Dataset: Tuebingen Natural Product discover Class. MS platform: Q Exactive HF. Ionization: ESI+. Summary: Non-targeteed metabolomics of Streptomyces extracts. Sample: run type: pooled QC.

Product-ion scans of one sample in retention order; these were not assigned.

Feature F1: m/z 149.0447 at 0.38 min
65.0390 (98), 73.0473 (506), 75.0266 (292), 79.0547 (48), 91.0578 (999), 93.0372 (575), 93.0705 (78), 121.0284 (289), 121.0386 (76), 121.0640 (47), 131.0321 (73), 131.0487 (87), 133.0139 (50), 149.0451 (720)

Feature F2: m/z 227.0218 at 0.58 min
57.0705 (343), 69.0703 (501), 116.0229 (308), 133.9965 (271), 136.9612 (302), 148.9053 (304), 149.0832 (288), 190.1999 (288), 227.0208 (999)

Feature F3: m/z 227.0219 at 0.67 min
57.0706 (367), 62.0530 (375), 69.0700 (433), 83.0856 (582), 136.0751 (368), 165.0702 (372), 222.8871 (999)

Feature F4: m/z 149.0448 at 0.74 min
65.0391 (68), 73.0474 (432), 75.0266 (301), 91.0579 (999), 93.0373 (463), 115.9702 (67), 116.9666 (41), 121.0285 (265), 121.0388 (78), 121.0644 (63), 131.0487 (42), 133.0140 (62), 136.0017 (40), 149.0450 (710)

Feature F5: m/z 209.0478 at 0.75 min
57.0705 (157), 91.0581 (133), 135.0229 (217), 146.8244 (129), 153.0340 (171), 167.0544 (166), 185.9272 (186), 203.9380 (916), 209.0458 (999)

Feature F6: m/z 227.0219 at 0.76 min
131.9751 (435), 222.8809 (680), 227.0210 (999)

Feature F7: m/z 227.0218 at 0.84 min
75.6723 (248), 75.8115 (246), 92.5110 (258), 93.4417 (248), 93.5114 (244), 97.2093 (263), 113.9647 (287), 224.5894 (433), 227.0201 (999)

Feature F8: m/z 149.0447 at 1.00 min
65.0394 (54), 73.0474 (428), 75.0266 (330), 77.9861 (42), 79.0547 (40), 91.0578 (999), 93.0371 (488), 107.0856 (42), 111.0445 (40), 115.9702 (96), 121.0284 (231), 131.0325 (60), 131.0488 (52), 149.0447 (677)

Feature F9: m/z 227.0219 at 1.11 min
59.0488 (182), 69.0702 (293), 222.8933 (456), 227.0202 (999)

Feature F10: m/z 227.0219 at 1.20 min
85.0272 (221), 121.0243 (221), 205.1463 (223), 227.0202 (999)

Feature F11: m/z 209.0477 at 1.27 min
91.0574 (214), 135.0234 (200), 145.1672 (138), 185.9277 (182), 203.9379 (855), 207.0311 (200), 209.0460 (999)

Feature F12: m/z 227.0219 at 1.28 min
60.6847 (192), 63.1966 (193), 68.5081 (215), 74.7426 (233), 113.9639 (266), 219.3268 (999), 227.0209 (969)

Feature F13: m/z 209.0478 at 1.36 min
135.0227 (203), 185.9269 (393), 203.9382 (999), 209.0478 (580)

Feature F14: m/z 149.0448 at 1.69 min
65.0392 (116), 73.0473 (475), 75.0265 (361), 91.0579 (999), 93.0372 (511), 115.9702 (77), 121.0284 (341), 121.0382 (78), 133.0148 (67), 149.0447 (713)

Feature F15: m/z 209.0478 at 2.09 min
135.0236 (175), 185.9277 (188), 203.9384 (999), 209.0481 (522)

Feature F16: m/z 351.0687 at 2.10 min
173.0947 (467), 187.0987 (29), 205.0843 (873), 223.2211 (38), 223.2414 (34), 287.1076 (31), 310.2318 (29), 329.1436 (29), 351.0688 (999)

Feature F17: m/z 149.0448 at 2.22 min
65.0392 (43), 73.0474 (527), 74.0970 (36), 75.0266 (324), 77.0064 (37), 91.0578 (999), 93.0371 (515), 115.9701 (60), 121.0282 (139), 121.0379 (46), 133.0140 (66), 136.0009 (62), 149.0448 (710)

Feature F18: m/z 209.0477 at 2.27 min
65.9240 (220), 184.2073 (237), 203.9384 (999), 209.0478 (555)

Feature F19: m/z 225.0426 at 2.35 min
93.0531 (15), 130.1200 (14), 179.0605 (135), 207.0336 (20), 207.0549 (367), 209.0296 (20), 211.0084 (33), 219.8444 (78), 225.0420 (999)

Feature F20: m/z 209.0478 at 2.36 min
55.9274 (221), 88.0500 (195), 131.0483 (241), 135.0229 (303), 137.1487 (192), 203.9383 (999), 209.0473 (705)

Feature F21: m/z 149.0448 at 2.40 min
60.9108 (68), 65.0392 (162), 73.0474 (421), 75.0266 (244), 91.0578 (999), 93.0373 (513), 115.9701 (128), 121.0284 (345), 121.0389 (160), 121.0645 (94), 133.0137 (103), 149.0446 (839)

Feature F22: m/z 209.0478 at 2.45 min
135.0226 (270), 203.9383 (999), 209.0473 (325)

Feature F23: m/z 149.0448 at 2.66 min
52.0009 (72), 65.0392 (98), 73.0473 (506), 75.0265 (349), 75.8795 (77), 91.0579 (999), 93.0373 (477), 115.9701 (104), 121.0287 (402), 121.0376 (107), 149.0447 (747)

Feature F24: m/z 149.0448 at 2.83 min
65.0392 (136), 73.0475 (463), 75.0267 (287), 91.0579 (999), 93.0372 (436), 115.9700 (183), 121.0284 (495), 121.0388 (144), 149.0445 (754)

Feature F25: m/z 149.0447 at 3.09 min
73.0473 (595), 75.0266 (330), 91.0579 (999), 93.0375 (577), 93.0704 (92), 115.9695 (92), 121.0286 (563), 121.0378 (114), 121.0639 (108), 149.0450 (802)

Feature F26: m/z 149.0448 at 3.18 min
65.0390 (115), 70.0565 (78), 73.0472 (438), 75.0266 (284), 91.0577 (999), 93.0374 (419), 97.9264 (72), 115.9694 (99), 121.0285 (378), 121.0380 (74), 149.0444 (616)

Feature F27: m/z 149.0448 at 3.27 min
65.0391 (138), 69.0961 (101), 73.0475 (480), 75.0265 (278), 91.0579 (999), 93.0375 (454), 115.9707 (120), 121.0289 (513), 149.0447 (727)

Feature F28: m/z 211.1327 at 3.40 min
69.0703 (76), 70.0658 (75), 71.0496 (167), 86.0964 (134), 95.0860 (159), 111.0442 (223), 123.0805 (999), 125.0961 (138), 151.1117 (127), 153.0910 (789), 165.1275 (109), 193.1225 (108), 193.1584 (93), 211.1311 (886)

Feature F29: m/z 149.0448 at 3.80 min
65.0391 (201), 73.0474 (473), 75.0265 (329), 91.0578 (895), 93.0368 (267), 93.0701 (125), 115.9705 (119), 121.0286 (999), 121.0386 (191), 149.0442 (574)

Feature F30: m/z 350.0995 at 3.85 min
219.8269 (198), 219.8519 (107), 274.9673 (51), 303.3263 (61), 350.0996 (999)

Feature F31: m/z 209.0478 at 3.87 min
126.8538 (210), 146.8694 (218), 162.0838 (214), 185.9278 (260), 203.9386 (999), 209.0475 (323)

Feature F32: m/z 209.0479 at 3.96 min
56.6404 (377), 58.4646 (480), 61.2581 (407), 102.0612 (370), 152.4072 (401), 203.9381 (999)

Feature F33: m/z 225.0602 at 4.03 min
66.0260 (36), 86.9527 (41), 179.0598 (337), 197.9569 (41), 207.0550 (999), 210.2062 (49), 211.0095 (47), 221.0719 (123)

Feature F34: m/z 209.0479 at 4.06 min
81.1109 (208), 203.9380 (999), 209.0470 (370)

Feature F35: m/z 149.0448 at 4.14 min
65.0391 (138), 66.9384 (85), 73.0473 (497), 75.0267 (296), 77.0793 (92), 91.0579 (999), 93.0372 (561), 93.0702 (141), 107.0851 (105), 115.9704 (133), 121.0286 (588), 121.0380 (117), 131.0492 (110), 149.0445 (758)

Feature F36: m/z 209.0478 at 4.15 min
80.9481 (268), 97.8566 (244), 203.9386 (999)

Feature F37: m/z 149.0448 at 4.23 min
73.0432 (73), 73.0474 (483), 73.0879 (94), 75.0267 (257), 81.0705 (118), 91.0579 (999), 93.0376 (480), 93.0703 (128), 121.0288 (443), 121.0386 (70), 130.1551 (86), 149.0452 (649)

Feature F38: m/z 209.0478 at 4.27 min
179.2080 (247), 185.9275 (273), 203.9374 (999), 209.0497 (371)

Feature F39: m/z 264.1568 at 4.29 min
62.2722 (49), 63.1935 (50), 80.0281 (52), 91.3554 (60), 94.3974 (51), 100.5034 (54), 164.7320 (56), 218.1510 (187), 221.4476 (107), 221.4726 (113), 264.1570 (999)

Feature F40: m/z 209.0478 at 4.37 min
67.0543 (291), 114.8634 (265), 203.9383 (999), 209.0472 (446)

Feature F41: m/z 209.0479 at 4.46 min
50.7754 (273), 203.9377 (999)

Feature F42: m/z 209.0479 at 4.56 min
111.8518 (257), 154.9937 (219), 203.9382 (999)

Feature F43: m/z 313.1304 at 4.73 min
212.1064 (70), 213.1147 (104), 240.1016 (187), 241.1094 (453), 257.1037 (51), 268.0965 (940), 284.0914 (44), 285.1000 (258), 285.1352 (47), 286.1069 (239), 313.1302 (999)

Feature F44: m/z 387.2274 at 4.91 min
74.0971 (119), 268.0966 (999), 268.1302 (52), 286.1078 (279)

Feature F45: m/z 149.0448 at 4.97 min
65.0392 (91), 73.0473 (326), 75.0266 (238), 89.9326 (87), 91.0578 (999), 93.0371 (415), 93.0702 (94), 121.0285 (368), 121.0389 (86), 149.0451 (502)

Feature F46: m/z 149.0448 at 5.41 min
65.0392 (237), 73.0474 (508), 75.0270 (221), 91.0580 (914), 93.0368 (425), 98.0660 (122), 107.0862 (143), 107.9030 (112), 121.0286 (999), 121.0388 (243), 149.0448 (496)

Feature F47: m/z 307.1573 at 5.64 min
197.0103 (179), 198.9900 (180), 213.0063 (416), 214.9854 (521), 225.0426 (171), 229.0010 (999), 232.9956 (222), 239.0576 (99), 241.0369 (190), 247.0113 (360), 248.9899 (110), 255.0526 (141), 257.0313 (296), 307.1576 (138)

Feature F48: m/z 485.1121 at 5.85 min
53.9000 (60), 97.0434 (48), 219.7654 (177), 303.3201 (68), 485.1119 (999)

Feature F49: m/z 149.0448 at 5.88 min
65.0391 (241), 73.0473 (175), 79.9367 (91), 91.0578 (581), 93.0367 (220), 121.0284 (999), 121.0386 (198), 149.0449 (373)

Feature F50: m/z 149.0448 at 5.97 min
65.0393 (321), 73.0472 (591), 75.0268 (358), 91.0578 (999), 93.0367 (515), 121.0284 (979), 145.1192 (284), 145.8234 (326), 149.0448 (805)

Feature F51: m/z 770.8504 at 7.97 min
90.9770 (677), 158.9639 (613), 219.2482 (112), 226.9257 (47), 226.9511 (999), 294.9387 (51), 303.3165 (36), 362.9276 (119)

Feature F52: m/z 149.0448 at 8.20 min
65.0388 (138), 72.9380 (139), 73.0473 (418), 75.0268 (317), 91.0579 (999), 93.0369 (482), 121.0283 (359), 131.9741 (150), 149.0451 (684)

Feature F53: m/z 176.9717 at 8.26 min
56.9654 (65), 58.0658 (140), 59.0497 (129), 131.0020 (51), 131.0854 (47), 146.9610 (51), 149.0118 (136), 149.0235 (62), 153.9364 (87), 154.0072 (35), 154.0285 (999), 159.1178 (51), 167.0229 (60)

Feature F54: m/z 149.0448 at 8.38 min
73.0473 (482), 75.0266 (327), 91.0577 (999), 93.0372 (503), 105.9631 (120), 107.9064 (115), 113.9633 (123), 115.9702 (265), 121.0285 (483), 121.9664 (156), 125.0404 (123), 149.0451 (819)

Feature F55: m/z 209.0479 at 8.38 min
117.9605 (80), 135.9687 (78), 154.0287 (567), 185.9276 (210), 203.9382 (999), 209.0481 (133)

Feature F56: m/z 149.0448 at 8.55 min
70.0998 (93), 73.0473 (684), 75.0265 (303), 91.0577 (999), 93.0370 (562), 104.8759 (99), 115.9701 (331), 116.9660 (115), 121.0285 (315), 133.0149 (110), 138.9854 (113), 149.0448 (626)

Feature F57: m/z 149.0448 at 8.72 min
65.0391 (92), 73.0473 (545), 75.0266 (265), 91.0577 (999), 93.0372 (428), 100.8818 (71), 115.9700 (219), 116.9659 (95), 121.0289 (349), 121.0382 (100), 149.0449 (614)

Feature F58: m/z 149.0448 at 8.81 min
73.0475 (498), 75.0266 (374), 91.0578 (999), 93.0372 (460), 115.9699 (279), 121.0283 (376), 121.0381 (89), 121.0640 (79), 139.9829 (126), 143.9768 (90), 149.0454 (644)

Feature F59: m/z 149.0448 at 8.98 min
65.0391 (84), 73.0473 (513), 75.0268 (361), 91.0580 (999), 93.0372 (498), 107.9062 (156), 115.9703 (177), 116.9664 (195), 121.0286 (268), 121.0643 (98), 133.0142 (81), 138.8606 (73), 138.9858 (131), 149.0450 (720)

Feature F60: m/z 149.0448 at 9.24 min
65.0391 (84), 73.0474 (432), 75.0265 (329), 91.0578 (999), 93.0372 (505), 115.9702 (160), 116.9661 (84), 121.0283 (291), 136.0013 (105), 144.9453 (66), 149.0450 (697)

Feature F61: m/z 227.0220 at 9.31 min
63.9217 (316), 113.9641 (367), 131.9743 (356), 227.0209 (999)

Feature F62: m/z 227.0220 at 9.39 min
53.9241 (278), 113.9636 (349), 131.9736 (365), 227.0204 (999)

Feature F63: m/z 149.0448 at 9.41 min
65.0391 (108), 73.0474 (505), 75.0267 (306), 91.0577 (999), 93.0373 (568), 115.9702 (128), 116.9657 (87), 121.0286 (315), 121.0387 (108), 121.0647 (133), 128.1132 (68), 133.0139 (104), 149.0447 (735)

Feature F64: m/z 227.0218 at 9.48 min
85.0199 (223), 117.1356 (242), 131.9740 (297), 199.8956 (268), 227.0211 (999)

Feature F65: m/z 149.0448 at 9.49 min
54.9840 (57), 65.0392 (92), 73.0474 (436), 75.0265 (251), 91.0579 (999), 91.9928 (63), 93.0372 (429), 115.9699 (136), 121.0284 (243), 121.0388 (63), 149.0449 (672)

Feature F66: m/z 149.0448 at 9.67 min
73.0473 (483), 75.0267 (311), 91.0578 (999), 93.0373 (484), 107.9053 (67), 121.0286 (253), 121.0385 (78), 121.0655 (93), 133.0135 (83), 149.0446 (622)

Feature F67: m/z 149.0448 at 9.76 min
65.0389 (78), 73.0474 (496), 75.0269 (240), 77.0451 (72), 91.0578 (999), 93.0371 (370), 115.9700 (151), 121.0283 (257), 149.0445 (664)
